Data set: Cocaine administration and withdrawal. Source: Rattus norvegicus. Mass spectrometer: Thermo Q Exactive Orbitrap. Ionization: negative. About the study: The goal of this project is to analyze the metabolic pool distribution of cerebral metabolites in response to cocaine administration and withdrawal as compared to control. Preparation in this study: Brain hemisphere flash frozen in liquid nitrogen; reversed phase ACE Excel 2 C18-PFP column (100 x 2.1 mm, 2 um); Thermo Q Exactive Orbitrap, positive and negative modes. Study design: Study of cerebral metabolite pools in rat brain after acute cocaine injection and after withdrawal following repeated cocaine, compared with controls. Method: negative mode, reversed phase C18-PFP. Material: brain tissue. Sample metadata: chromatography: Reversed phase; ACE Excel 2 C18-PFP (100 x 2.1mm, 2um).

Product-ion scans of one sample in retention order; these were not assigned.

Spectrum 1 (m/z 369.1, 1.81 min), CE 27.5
(169.1 78);(181.1 104);(199.1 420);(202.1 319);(211.1 56);(242.9 309);(249.0 117);(261.0 229);(271.1 88);(279.2 97);(296.2 51);(309.0 42);(352.1 1000).

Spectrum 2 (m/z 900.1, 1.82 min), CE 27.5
(427.2 157);(517.1 292);(605.3 32);(607.2 1000).

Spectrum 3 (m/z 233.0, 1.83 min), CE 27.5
(153.0 1000);(154.0 32).

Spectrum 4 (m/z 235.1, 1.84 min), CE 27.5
(81.0 44);(97.0 34);(152.9 657);(154.0 1000);(155.0 99).

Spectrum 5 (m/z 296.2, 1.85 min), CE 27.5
(132.9 96);(150.0 1000);(151.0 56);(164.1 56);(191.1 33);(206.0 127);(264.0 67);(278.2 38).

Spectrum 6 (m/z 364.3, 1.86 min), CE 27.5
(277.1 1000);(278.1 124).

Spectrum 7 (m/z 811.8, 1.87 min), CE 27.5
(267.3 340);(272.1 253);(388.0 354);(521.8 239);(637.2 346);(641.9 487);(664.2 364);(691.2 677);(707.8 666);(714.3 799);(719.0 602);(721.0 731);(721.9 749);(728.3 288);(730.1 889);(738.0 479);(750.7 618);(758.8 374);(766.4 297);(767.6 1000);(768.5 309);(770.5 430);(771.5 238);(780.0 345);(781.0 638);(792.4 707);(793.1 891);(793.9 673).

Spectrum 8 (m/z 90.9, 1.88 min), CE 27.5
(58.9 54);(71.0 91);(89.0 34);(91.0 1000).

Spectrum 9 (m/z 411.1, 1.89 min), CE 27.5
(128.0 1000);(134.0 760);(282.0 224);(392.6 38).

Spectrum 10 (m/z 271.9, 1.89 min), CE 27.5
(192.0 1000);(193.1 47).

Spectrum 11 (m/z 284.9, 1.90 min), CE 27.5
(222.0 98);(229.9 43);(237.9 34);(240.0 231);(241.0 1000);(243.0 84);(254.0 48);(263.0 67);(266.3 115);(267.1 106);(268.2 37).

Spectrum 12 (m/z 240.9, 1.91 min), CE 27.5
(125.1 1000);(126.0 36);(151.1 57);(160.1 109);(166.9 48);(197.2 42);(222.1 45);(223.1 135);(224.1 51).

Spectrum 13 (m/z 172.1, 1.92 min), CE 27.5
(154.1 1000);(172.0 248).

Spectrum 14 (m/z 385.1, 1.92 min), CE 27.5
(367.2 1000);(385.2 209).

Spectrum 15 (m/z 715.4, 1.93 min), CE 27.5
(369.3 212);(541.4 273);(542.3 1000).

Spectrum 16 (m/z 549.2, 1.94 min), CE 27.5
(190.0 349);(192.0 126);(196.0 255);(238.0 62);(284.2 37);(309.1 38);(310.0 245);(340.0 32);(343.2 121);(352.1 619);(353.4 151);(354.1 480);(358.1 770);(359.1 31);(387.0 1000);(388.2 42);(429.3 32);(490.2 44).

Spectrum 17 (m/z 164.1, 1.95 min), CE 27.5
(147.0 1000);(164.0 912).

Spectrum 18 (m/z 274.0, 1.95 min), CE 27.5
(192.1 66);(194.2 1000).

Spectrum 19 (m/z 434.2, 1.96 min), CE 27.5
(192.0 308);(193.1 38);(241.0 1000);(242.0 69);(354.1 630);(355.2 107).

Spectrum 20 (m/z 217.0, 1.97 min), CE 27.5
(79.8 59);(80.9 152);(96.9 38);(137.0 1000);(138.0 73);(217.0 101).

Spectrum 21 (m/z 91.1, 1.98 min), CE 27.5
(59.0 56);(71.0 117);(88.9 39);(90.9 1000).

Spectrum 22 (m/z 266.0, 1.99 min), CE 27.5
(134.0 1000).

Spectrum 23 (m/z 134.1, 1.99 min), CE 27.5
(133.9 1000).

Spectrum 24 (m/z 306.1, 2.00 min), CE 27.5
(134.1 46);(170.1 34);(171.1 43);(174.1 978);(175.1 124);(200.0 168);(202.1 641);(203.1 126);(215.9 1000);(216.9 162);(224.1 464);(225.1 179);(226.0 227);(228.0 139);(230.1 154);(240.0 110);(244.2 64);(258.1 306);(261.0 58);(263.0 39);(270.0 119);(275.0 45);(276.2 73);(287.3 91);(288.1 389);(289.1 36).

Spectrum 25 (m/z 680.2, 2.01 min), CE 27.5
(194.1 104);(221.1 170);(305.1 32);(340.9 82);(383.2 295);(384.2 36);(407.1 192);(425.2 38);(485.2 1000);(486.1 168);(661.2 42);(662.2 36);(663.0 31).

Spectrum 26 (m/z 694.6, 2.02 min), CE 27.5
(499.2 129);(500.3 37);(561.2 136);(573.8 54);(582.8 511);(583.5 456);(648.6 33);(663.5 371);(664.5 89);(670.2 88);(671.1 163);(672.4 51);(676.2 278);(676.9 199);(685.3 1000);(686.0 418).

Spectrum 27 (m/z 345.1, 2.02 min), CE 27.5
(263.1 171);(265.1 1000);(266.1 121).

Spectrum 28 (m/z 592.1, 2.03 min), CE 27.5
(193.1 157);(237.1 859);(239.0 87);(354.2 109);(533.2 1000);(573.3 126);(574.3 57);(575.0 34).

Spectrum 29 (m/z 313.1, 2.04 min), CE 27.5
(233.1 1000);(234.1 121).

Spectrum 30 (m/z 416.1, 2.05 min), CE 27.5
(206.1 50);(223.1 127);(292.2 1000);(336.1 555);(354.0 90);(372.1 150);(381.1 89);(397.3 33);(398.1 209);(399.1 320).
